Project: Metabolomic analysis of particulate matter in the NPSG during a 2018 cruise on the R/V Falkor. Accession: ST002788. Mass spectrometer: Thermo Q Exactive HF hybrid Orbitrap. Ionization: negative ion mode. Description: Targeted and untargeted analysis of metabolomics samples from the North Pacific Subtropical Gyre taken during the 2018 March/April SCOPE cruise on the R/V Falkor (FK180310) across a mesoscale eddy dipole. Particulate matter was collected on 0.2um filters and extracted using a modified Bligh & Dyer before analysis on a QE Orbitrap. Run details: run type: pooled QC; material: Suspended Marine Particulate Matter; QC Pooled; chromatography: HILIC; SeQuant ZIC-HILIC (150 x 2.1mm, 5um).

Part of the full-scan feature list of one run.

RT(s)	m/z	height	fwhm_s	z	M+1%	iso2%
578	138.019	4.6e4	6	-	-	-
579	210.938	1.2e5	16	-	-	-
579	166.927	1.2e5	12	-	-	-
579	61.026	1.1e5	14	-	-	-
579	198.078	8.5e4	10	-	-	-
579	103.039	8.0e4	16	-	-	-
579	255.088	5.8e4	9	-	-	-
580	143.070	2.2e5	7	-	-	-
580	206.075	1.3e5	22	-	-	-
580	157.015	8.5e4	22	-	-	-
580	99.019	7.8e4	11	-	-	-
580	307.140	7.5e4	12	-	-	-
580	171.102	7.2e4	14	-	-	-
581	215.092	1.8e5	72	-	-	-
581	79.956	8.3e4	8	-	-	-
581	88.039	6.6e4	7	-	-	-
581	256.947	4.8e4	5	-	-	-
582	84.008	1.6e5	142	-	-	-
582	61.009	1.0e5	14	-	-	-
582	168.924	5.3e4	9	-	-	-
583	135.982	1.1e5	26	-	-	-
583	146.072	6.7e4	11	-	-	-
583	126.002	1.2e5	11	-	-	-
583	187.097	1.1e5	35	-	-	-
584	78.918	4.1e5	46	-	-	-
584	128.031	4.0e5	15	-	-	-
584	61.008	9.3e4	11	-	-	-
584	184.007	8.9e4	6	-	-	-
584	249.098	8.8e4	27	-	-	-
584	178.036	6.1e4	6	-	-	-
584	150.959	5.4e4	6	-	-	-
585	137.940	9.0e4	14	-	-	-
585	136.076	8.8e4	21	-	-	-
585	157.000	8.6e4	23	-	-	-
585	112.984	7.0e4	7	-	-	-
585	117.055	6.6e4	6	-	-	-
586	61.016	4.5e5	6	-	-	-
586	61.027	2.0e5	17	-	-	-
587	61.017	3.9e5	6	-	-	-
587	113.060	9.7e4	24	-	-	-
588	61.114	4.6e5	8	-	-	-
588	60.870	4.4e5	8	-	-	-
588	135.970	2.6e5	55	-	-	-
588	125.899	2.6e5	23	-	-	-
588	111.055	1.5e5	35	-	-	-
588	221.066	1.1e5	14	-	-	-
589	92.024	4.6e5	4	-	-	-
589	121.051	4.5e5	4	-	-	-
589	82.029	4.4e5	4	-	-	-
589	68.013	4.1e5	4	-	-	-
589	157.051	3.9e5	4	-	-	-
589	66.009	3.7e5	3	-	-	-
589	136.051	3.6e5	6	-	-	-
589	122.035	3.6e5	4	-	-	-
589	163.062	3.4e5	4	-	-	-
589	105.045	3.4e5	8	-	-	-
589	82.040	3.0e5	4	-	-	-
589	150.066	2.9e5	4	-	-	-
589	65.997	2.8e5	15	-	-	-
589	219.087	2.7e5	23	-	-	-
589	123.055	2.5e5	5	-	-	-
589	189.077	2.3e5	27	-	-	-
589	177.077	2.0e5	25	-	-	-
589	162.066	2.0e5	8	-	-	-
589	95.024	1.6e5	27	-	-	-
589	121.040	1.5e5	9	-	-	-
589	93.008	1.5e5	10	-	-	-
589	160.051	1.5e5	13	-	-	-
589	96.056	1.2e5	16	-	-	-
589	146.035	1.2e5	17	-	-	-
589	171.138	8.4e4	16	-	-	-
590	115.003	4.6e5	10	-	-	-
590	129.055	2.6e5	111	-	-	-
590	213.073	8.4e4	21	-	-	-
590	247.082	8.3e4	13	-	-	-
590	317.161	8.2e4	6	-	-	-
591	289.130	1.7e5	32	-	-	-
592	201.077	1.8e5	51	-	-	-
592	137.939	9.2e4	9	-	-	-
593	135.944	1.8e5	68	-	-	-
593	227.312	1.6e5	22	-	-	-
594	115.003	4.3e5	9	-	-	-
594	231.087	1.8e5	47	-	-	-
594	61.009	1.4e5	23	-	-	-
594	127.896	8.7e4	28	-	-	-
595	217.072	1.1e5	27	-	-	-
595	61.027	2.3e5	14	-	-	-
595	61.004	1.3e5	18	-	-	-
595	60.974	1.3e5	11	-	-	-
595	289.042	1.2e5	11	-	-	-
595	127.050	1.1e5	15	-	-	-
595	220.179	8.7e4	8	-	-	-
595	155.071	6.2e4	8	-	-	-
596	307.140	1.0e5	7	-	-	-
596	237.125	8.0e4	16	-	-	-
597	65.013	4.5e5	5	-	-	-
597	60.870	4.0e5	5	-	-	-
597	71.013	1.4e5	35	-	-	-
597	291.145	1.2e5	22	-	-	-
597	111.019	8.2e4	5	-	-	-
598	60.974	1.2e5	17	-	-	-
598	185.154	7.0e4	7	-	-	-
599	66.009	2.4e5	14	-	-	-
599	94.913	1.8e5	5	-	-	-
599	96.911	1.4e5	14	-	-	-
599	149.046	1.0e5	15	-	-	-
599	97.040	8.3e4	20	-	-	-
599	74.961	7.5e4	8	-	-	-
600	91.029	5.7e5	6	-	-	-
600	148.051	3.8e5	6	-	-	-
600	130.040	3.7e5	10	-	-	-
600	120.056	3.7e5	6	-	-	-
600	134.035	3.3e5	6	-	-	-
600	118.040	3.1e5	8	-	-	-
600	163.062	3.0e5	7	-	-	-
600	171.067	2.9e5	8	-	-	-
600	122.035	2.5e5	4	-	-	-
600	133.051	2.5e5	9	-	-	-
600	147.067	2.2e5	6	-	-	-
600	123.055	2.1e5	6	-	-	-
600	186.078	2.1e5	6	-	-	-
600	124.051	1.9e5	27	-	-	-
600	107.024	1.8e5	17	-	-	-
600	97.065	1.8e5	26	-	-	-
600	162.066	1.7e5	6	-	-	-
600	121.040	1.7e5	4	-	-	-
600	173.082	1.6e5	44	-	-	-
600	146.071	1.2e5	12	-	-	-
600	128.034	1.2e5	36	-	-	-
600	116.024	1.1e5	6	-	-	-
600	263.114	9.7e4	29	-	-	-
601	196.025	1.5e5	47	-	-	-
601	333.156	1.1e5	21	-	-	-
602	159.066	3.5e5	55	-	-	-
602	60.974	1.3e5	12	-	-	-
602	275.114	7.7e4	26	-	-	-
602	96.953	7.0e4	5	-	-	-
603	352.146	3.7e5	11	-	-	-
603	157.123	2.5e5	105	-	-	-
603	377.086	2.3e5	9	-	-	-
603	219.051	7.0e4	12	-	-	-
604	389.126	4.5e5	10	-	-	-
605	129.018	6.0e5	67	-	-	-
605	60.967	5.3e5	20	-	-	-
605	121.028	3.1e5	61	-	-	-
605	375.119	2.0e5	14	-	-	-
605	203.092	1.9e5	51	-	-	-
605	391.123	1.4e5	11	-	-	-
605	363.079	1.1e5	13	-	-	-
605	103.039	1.1e5	47	-	-	-
605	165.019	6.2e5	21	-	-	-
605	123.901	5.2e5	60	-	-	-
605	61.027	2.6e5	25	-	-	-
605	99.044	2.4e5	136	-	-	-
605	105.959	2.2e5	88	-	-	-
605	149.994	1.4e5	51	-	-	-
606	143.070	2.2e5	39	-	-	-
606	273.098	1.4e5	13	-	-	-
606	111.019	9.9e4	8	-	-	-
606	284.268	8.7e4	11	-	-	-
606	335.171	6.2e4	6	-	-	-
607	91.029	5.0e5	12	-	-	-
607	65.997	2.7e5	11	-	-	-
607	166.054	2.1e5	53	-	-	-
607	108.019	1.9e5	6	-	-	-
607	114.019	1.4e5	40	-	-	-
607	89.023	1.3e5	62	-	-	-
607	125.060	7.4e4	13	-	-	-
607	214.081	5.7e4	7	-	-	-
609	80.011	8.0e4	9	-	-	-
610	187.061	2.0e5	34	-	-	-
610	185.082	1.7e5	36	-	-	-
610	60.957	1.6e5	10	-	-	-
610	245.103	9.4e4	39	-	-	-
610	127.896	8.8e4	5	-	-	-
610	203.056	7.9e4	7	-	-	-
611	273.135	1.3e5	63	-	-	-
612	96.976	1.9e5	65	-	-	-
612	221.066	1.1e5	17	-	-	-
613	129.091	1.7e5	21	-	-	-
613	136.076	9.0e4	21	-	-	-
613	117.091	7.8e4	10	-	-	-
613	153.018	7.3e4	22	-	-	-
614	154.947	8.7e4	12	-	-	-
615	60.869	4.7e5	5	-	-	-
615	61.002	4.4e5	4	-	-	-
615	61.008	1.4e5	35	-	-	-
615	83.049	8.0e4	11	-	-	-
615	155.071	7.8e4	20	-	-	-
615	151.950	6.7e4	6	-	-	-
617	60.980	1.4e5	12	-	-	-
617	291.145	9.2e4	8	-	-	-
618	61.009	1.3e5	11	-	-	-
618	157.997	9.6e4	18	-	-	-
618	317.161	9.5e4	14	-	-	-
619	114.935	3.5e5	77	-	-	-
619	172.957	2.4e5	59	-	-	-
619	263.114	9.7e4	13	-	-	-
620	61.017	4.9e5	11	-	-	-
621	101.034	1.1e5	85	-	-	-
621	103.998	9.6e4	40	-	-	-
623	137.940	8.3e4	6	-	-	-
624	74.024	2.7e5	15	-	-	-
624	346.056	2.1e5	14	-	-	-
624	75.008	2.0e5	15	-	-	-
624	243.124	1.6e5	51	-	-	-
625	61.010	1.4e5	5	-	-	-
625	213.149	1.3e5	57	-	-	-
625	273.098	8.1e4	9	-	-	-
625	175.061	2.7e5	24	-	-	-
625	161.081	2.3e5	16	-	-	-
625	162.067	1.1e5	7	-	-	-
625	135.982	1.1e5	22	-	-	-
627	60.978	1.5e5	8	-	-	-
627	60.974	1.5e5	22	-	-	-
627	94.913	1.2e5	6	-	-	-
627	216.089	9.2e4	6	-	-	-
628	85.028	2.5e5	118	-	-	-
628	217.108	1.0e5	20	-	-	-
629	115.075	3.6e5	78	-	-	-
629	156.942	9.4e4	8	-	-	-
629	307.140	8.8e4	15	-	-	-
630	95.979	3.0e5	97	-	-	-
630	245.103	9.3e4	18	-	-	-
630	114.018	7.5e4	6	-	-	-
630	108.936	6.0e4	6	-	-	-
631	60.956	2.3e5	18	-	-	-
631	135.055	1.2e5	10	-	-	-
632	113.060	1.0e5	12	-	-	-
633	120.056	4.6e5	18	-	-	-
633	130.040	4.1e5	11	-	-	-
633	105.045	3.9e5	18	-	-	-
633	133.051	2.9e5	7	-	-	-
633	157.051	2.9e5	10	-	-	-
633	191.975	2.5e5	180	-	-	-
633	122.035	2.5e5	5	-	-	-
633	90.009	1.9e5	12	-	-	-
633	146.071	1.7e5	22	-	-	-
633	124.051	1.5e5	21	-	-	-
633	172.062	1.5e5	15	-	-	-
633	144.056	1.3e5	17	-	-	-
633	198.078	1.3e5	23	-	-	-
633	149.046	1.2e5	12	-	-	-
633	171.138	1.2e5	43	-	-	-
633	133.040	8.6e4	15	-	-	-
633	137.035	8.2e4	11	-	-	-
633	136.076	7.5e4	13	-	-	-
633	184.007	5.6e4	6	-	-	-
634	118.040	3.8e5	18	-	-	-
634	186.078	1.6e5	14	-	-	-
634	60.974	1.5e5	24	-	-	-
635	155.070	1.2e5	11	-	-	-
635	76.969	6.2e5	140	-	-	-
635	60.870	4.4e5	8	-	-	-
635	173.045	4.4e5	106	-	-	-
635	60.957	2.2e5	5	-	-	-
635	168.004	1.0e5	5	-	-	-
636	277.129	2.2e5	74	-	-	-
636	256.947	1.1e5	10	-	-	-
637	103.998	1.2e5	38	-	-	-
637	61.010	1.1e5	10	-	-	-
637	108.936	9.4e4	8	-	-	-
637	171.102	9.2e4	7	-	-	-
638	60.967	5.0e5	11	-	-	-
638	68.013	2.9e5	13	-	-	-
638	65.013	2.0e5	9	-	-	-
638	174.940	1.2e5	10	-	-	-
638	138.066	1.2e5	33	-	-	-
638	111.055	1.2e5	5	-	-	-
638	213.073	1.1e5	44	-	-	-
638	96.008	6.5e4	8	-	-	-
639	92.024	3.9e5	8	-	-	-
639	82.029	3.8e5	5	-	-	-
639	136.051	3.3e5	23	-	-	-
639	82.040	3.1e5	6	-	-	-
639	86.024	2.5e5	11	-	-	-
639	108.019	2.2e5	4	-	-	-
639	147.067	1.8e5	23	-	-	-
639	65.997	1.7e5	11	-	-	-
639	227.309	1.6e5	8	-	-	-
639	121.040	1.0e5	17	-	-	-
639	146.035	9.6e4	6	-	-	-
639	134.071	7.5e4	6	-	-	-
640	123.901	4.9e5	7	-	-	-
642	189.040	2.0e5	26	-	-	-
642	213.149	1.4e5	36	-	-	-
642	157.997	1.1e5	5	-	-	-
642	134.864	7.1e4	6	-	-	-
643	60.870	3.3e5	5	-	-	-
643	61.008	1.8e5	6	-	-	-
643	60.974	1.7e5	24	-	-	-
644	194.996	1.5e5	12	-	-	-
645	134.960	3.4e5	73	-	-	-
645	127.039	2.2e5	88	-	-	-
645	83.049	1.1e5	15	-	-	-
645	158.007	9.8e4	9	-	-	-
645	201.113	1.1e5	8	-	-	-
646	128.034	3.8e5	12	-	-	-
646	186.025	3.3e5	13	-	-	-
646	102.055	2.9e5	14	-	-	-
646	97.065	1.1e5	15	-	-	-
646	333.156	1.0e5	5	-	-	-
647	60.869	3.8e5	15	-	-	-
647	135.970	2.5e5	47	-	-	-
647	160.051	1.4e5	8	-	-	-
647	157.015	1.3e5	65	-	-	-
647	168.004	1.2e5	29	-	-	-
647	273.099	7.5e4	6	-	-	-
648	317.055	5.7e5	12	-	-	-
648	249.977	4.4e5	201	-	-	-
648	101.023	1.6e5	15	-	-	-
649	155.070	8.9e4	8	-	-	-
650	93.033	2.3e5	64	-	-	-
650	243.124	1.2e5	22	-	-	-
650	127.896	1.0e5	26	-	-	-
650	103.039	1.0e5	15	-	-	-
651	60.979	1.3e5	20	-	-	-
652	172.062	9.6e4	7	-	-	-
652	256.947	6.8e4	6	-	-	-
653	123.901	5.0e5	30	-	-	-
653	187.097	1.3e5	29	-	-	-
654	90.009	2.1e5	8	-	-	-
654	157.997	1.0e5	11	-	-	-
655	61.027	2.6e5	45	-	-	-
655	60.957	1.6e5	4	-	-	-
655	89.023	9.2e4	9	-	-	-
656	352.146	2.8e5	15	-	-	-
657	191.056	2.3e5	53	-	-	-
658	375.119	2.2e5	13	-	-	-
658	108.019	1.1e5	6	-	-	-
658	121.040	9.8e4	8	-	-	-
659	60.870	4.1e5	8	-	-	-
659	115.039	2.1e5	69	-	-	-
659	61.010	1.5e5	6	-	-	-
660	172.009	1.7e5	10	-	-	-
660	125.035	1.5e5	9	-	-	-
660	198.078	1.4e5	5	-	-	-
660	63.999	1.2e5	9	-	-	-
661	132.029	6.0e5	12	-	-	-
661	389.127	1.6e5	11	-	-	-
661	201.077	8.5e4	9	-	-	-
662	132.867	1.2e5	12	-	-	-
662	275.114	6.2e4	12	-	-	-
663	87.044	2.5e5	45	-	-	-
664	149.994	1.6e5	43	-	-	-
664	61.004	1.2e5	14	-	-	-
664	333.156	9.9e4	6	-	-	-
665	179.056	8.4e4	10	-	-	-
665	131.034	5.0e5	17	-	-	-
665	143.107	2.1e5	25	-	-	-
665	259.119	2.0e5	69	-	-	-
665	273.135	1.1e5	56	-	-	-
665	88.039	1.0e5	19	-	-	-
665	136.076	9.3e4	15	-	-	-
666	227.312	1.6e5	12	-	-	-
666	60.974	1.5e5	25	-	-	-
666	103.039	8.5e4	13	-	-	-
668	185.154	7.2e4	7	-	-	-
668	155.070	7.2e4	11	-	-	-
670	114.019	1.3e5	28	-	-	-
671	61.027	2.5e5	31	-	-	-
671	196.025	1.5e5	23	-	-	-
672	162.066	1.9e5	20	-	-	-
673	145.051	5.9e5	5	-	-	-
673	133.984	5.9e5	195	-	-	-
673	92.024	4.9e5	6	-	-	-
673	148.051	4.2e5	6	-	-	-
673	65.013	4.2e5	8	-	-	-
673	136.051	3.9e5	7	-	-	-
673	171.067	3.5e5	6	-	-	-
673	130.040	3.5e5	5	-	-	-
673	121.051	3.2e5	7	-	-	-
673	118.040	3.2e5	5	-	-	-
673	82.040	3.1e5	8	-	-	-
673	105.045	3.0e5	11	-	-	-
673	122.035	2.7e5	4	-	-	-
673	157.051	2.7e5	5	-	-	-
673	133.051	2.7e5	10	-	-	-
673	134.035	2.6e5	14	-	-	-
673	107.024	2.5e5	5	-	-	-
673	186.078	2.4e5	12	-	-	-
673	123.055	2.4e5	8	-	-	-
673	66.009	2.4e5	28	-	-	-
673	110.035	2.2e5	6	-	-	-
673	189.077	1.9e5	9	-	-	-
673	147.067	1.9e5	16	-	-	-
673	227.308	1.8e5	25	-	-	-
673	95.024	1.7e5	25	-	-	-
673	61.009	1.6e5	60	-	-	-
673	108.019	1.5e5	13	-	-	-
673	173.082	1.4e5	25	-	-	-
673	138.066	1.3e5	19	-	-	-
673	146.035	9.8e4	5	-	-	-
673	144.056	8.7e4	16	-	-	-
674	81.045	3.1e5	8	-	-	-
674	65.997	2.3e5	10	-	-	-
674	111.055	1.9e5	11	-	-	-
674	173.008	1.8e5	74	-	-	-
674	243.124	1.5e5	63	-	-	-
674	111.019	1.3e5	7	-	-	-
